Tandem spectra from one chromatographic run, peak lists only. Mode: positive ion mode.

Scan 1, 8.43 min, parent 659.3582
163.0725 106
177.0883 999
189.2225 34
207.0989 980
253.1404 103
283.1507 329
373.0805 32
569.6301 32
582.4364 31
635.2058 31

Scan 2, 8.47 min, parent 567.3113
177.0881 171
207.0987 113
305.1321 21
337.1587 196
351.1748 22
381.1853 141
383.2008 44
397.1804 22
535.2845 54
567.3109 999

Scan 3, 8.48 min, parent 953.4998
293.1324 531
325.1588 699
337.1588 999
639.3290 25

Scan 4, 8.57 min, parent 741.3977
177.0882 999
207.0988 691
310.1475 63
337.1589 899
351.1749 172
369.1859 350
383.2015 398
395.2012 77
427.2274 367
741.3978 313

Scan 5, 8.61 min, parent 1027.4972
71.0624 251
103.0649 437
169.0624 999
171.1275 871
199.1224 774
243.0888 447
243.1016 382
261.1122 346
285.1245 346
303.1347 341

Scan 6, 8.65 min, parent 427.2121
73.0650 45
126.1001 999
127.0971 46
127.1035 269
187.1328 152
226.1526 238
227.1560 160
311.1455 53
327.2077 78
427.2121 131

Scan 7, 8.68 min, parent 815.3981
177.0881 999
207.0987 592
237.1091 38
253.1403 70
261.1063 35
283.1506 74
321.1275 113
337.1588 881
353.1542 162
369.1855 232

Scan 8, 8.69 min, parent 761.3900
163.0726 999
177.0882 959
193.0830 118
207.0988 710
223.0937 59
239.1249 134
253.1039 52
253.1405 158
283.1506 184
327.1404 128

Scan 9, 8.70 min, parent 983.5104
207.0987 123
261.1064 179
293.1325 489
325.1589 171
337.1589 999
367.1695 86
369.1854 272
607.3028 106
639.3293 128
651.3294 712

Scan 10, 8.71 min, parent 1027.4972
71.0624 223
103.0649 513
141.0676 225
169.0625 839
171.1276 803
199.1224 658
261.1122 245
285.1246 234
303.1350 217
337.1591 999

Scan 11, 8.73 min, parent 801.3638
177.0883 503
207.0988 415
217.0808 158
261.1066 933
291.1197 184
293.1326 784
307.1481 275
325.1591 85
337.1589 999
451.1698 197

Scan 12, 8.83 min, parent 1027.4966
103.0649 360
169.0624 999
171.1274 852
199.1223 769
243.0885 252
243.1017 248
257.1298 247
261.1119 229
303.1346 263
337.1587 366

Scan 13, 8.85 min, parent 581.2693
177.0883 118
207.0988 57
253.1403 21
337.1589 999
369.1856 222
581.2693 31

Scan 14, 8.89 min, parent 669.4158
177.0883 719
207.0988 981
261.1066 37
283.1505 290
335.2189 166
337.1590 393
357.1470 999
561.3373 41
605.3633 367
637.3886 82

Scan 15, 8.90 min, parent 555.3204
125.0726 41
185.0120 197
203.0225 999
221.0332 327
226.0387 56
297.1363 50
315.1470 579
333.1580 283
338.1633 44
555.3205 51

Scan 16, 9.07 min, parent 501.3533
163.0725 450
207.0987 255
213.9291 154
227.1752 152
297.2163 999
363.9552 150
372.1991 148
397.2698 193
447.4955 176
455.2029 254

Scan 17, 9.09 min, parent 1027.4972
85.0414 289
103.0649 550
169.0625 999
171.1275 897
199.1223 861
243.0886 261
243.1017 278
257.1299 262
261.1121 300
447.1816 353

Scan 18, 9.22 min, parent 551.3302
177.0882 38
178.1200 45
227.1252 90
253.1404 18
255.1700 39
292.1870 22
347.1939 340
364.2456 116
419.2508 17
551.3296 999

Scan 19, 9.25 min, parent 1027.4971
71.0623 294
73.0779 199
103.0648 214
169.0623 999
171.1274 539
199.1221 804
243.0885 209
243.1013 229
261.1119 241
303.1345 229

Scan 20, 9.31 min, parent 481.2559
67.0545 34
69.0700 31
95.0853 31
97.0646 30
109.1010 102
155.0814 39
189.0907 675
233.1898 40
249.1115 77
481.2554 999

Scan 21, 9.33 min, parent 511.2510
109.1010 49
121.1009 36
135.0801 127
142.9383 976
163.0723 50
177.0880 524
207.0985 60
281.1712 34
391.2813 163
511.2502 999

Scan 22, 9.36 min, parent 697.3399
177.0880 128
187.9194 80
198.9738 110
242.1635 84
371.1622 999
475.1059 83
568.5519 79
651.2974 341
693.6522 81
697.3404 541

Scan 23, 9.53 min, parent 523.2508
93.0699 43
109.1011 45
142.9386 114
163.0726 114
171.1166 39
177.0883 136
207.0989 60
337.1590 999
467.2244 45
523.2511 359

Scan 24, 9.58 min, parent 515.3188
125.0728 86
229.0861 179
235.0967 75
257.0808 232
261.1120 141
275.1275 130
303.1222 277
331.1177 244
377.1602 140
515.3194 999

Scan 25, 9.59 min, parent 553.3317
109.1012 74
142.9386 68
163.0727 88
177.0884 276
207.0992 91
341.1020 61
381.1860 568
384.1219 58
514.0314 60
553.3321 999

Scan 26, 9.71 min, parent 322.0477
278.0212 229
308.0315 999
322.0475 895

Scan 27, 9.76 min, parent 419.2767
83.0855 12
125.0957 14
165.0880 14
248.9158 11
293.1346 22
360.0476 12
363.0559 11
406.8518 11
408.2962 11
419.2756 999

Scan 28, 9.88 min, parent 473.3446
89.0596 140
91.9275 124
179.1850 117
188.8146 124
199.1302 140
311.8283 118
315.1558 231
383.9398 121
399.2861 115
473.3443 999

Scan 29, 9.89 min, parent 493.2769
135.0802 99
142.9383 226
266.1717 53
306.3193 47
336.1012 52
399.9082 55
411.1090 58
414.7639 50
429.6744 48
493.2761 999

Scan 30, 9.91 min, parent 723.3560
81.0699 81
153.0183 95
177.0879 118
210.0859 257
223.0939 161
526.7485 80
563.4382 95
618.4301 87
715.4997 84
723.3557 999

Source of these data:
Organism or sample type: Methylobacter tundripaludum
Mass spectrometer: Q-Exactive
Preparation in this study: Q-Exactive LC-MS/MS with collision energy 15 or stepped; HPLC fractions of extract re-analysed.
Treatment: 15N-labelled nitrogen source
Genotype: wild type
Project: Methylobacter Natural Product Discovery
